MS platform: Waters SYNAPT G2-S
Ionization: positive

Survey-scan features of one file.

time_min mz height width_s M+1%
11.58 772.3490 2.3e3 22 -
11.58 847.3931 2.3e3 30 -
11.58 844.4048 2.2e3 17 -
11.58 526.1735 2.0e3 26 -
11.66 143.0317 8.1e3 26 -
11.66 778.3865 6.9e3 17 -
11.66 242.6413 5.4e3 26 -
11.66 253.0081 3.9e3 22 -
11.66 208.1694 2.6e3 107 -
11.73 110.0715 6.2e3 30 -
11.73 301.1513 5.0e3 17 -
11.73 804.3903 3.0e3 47 -
11.73 808.4089 2.6e3 42 -
11.73 830.3980 2.3e3 34 -
11.73 843.3909 2.1e3 34 -
11.73 611.1813 1.8e3 17 -
11.81 686.1987 4.2e3 132 -
11.81 156.0769 3.8e3 69 -
11.81 741.3455 3.3e3 30 -
11.81 258.1097 2.8e3 65 -
11.81 798.3806 2.7e3 30 -
11.81 837.4000 2.4e3 39 -
11.81 835.2319 2.3e3 26 -
11.87 273.1075 6.9e3 35 -
11.87 223.0752 6.5e3 16 -
11.87 168.0658 6.1e3 25 -
11.87 225.0869 5.3e3 25 -
11.87 471.1810 4.6e3 26 -
11.87 247.0943 4.5e3 16 -
11.87 291.1182 4.5e3 39 -
11.87 216.0867 3.5e3 30 -
11.87 297.1443 2.7e3 60 -
11.87 102.0918 2.3e3 65 -
11.87 747.3703 2.1e3 56 -
11.93 262.1283 6.5e3 21 -
11.93 274.0917 5.3e3 21 -
11.93 208.0604 4.7e3 38 -
11.93 276.1436 3.6e3 30 -
11.93 234.0970 2.7e3 18 -
11.93 782.3708 2.3e3 51 -
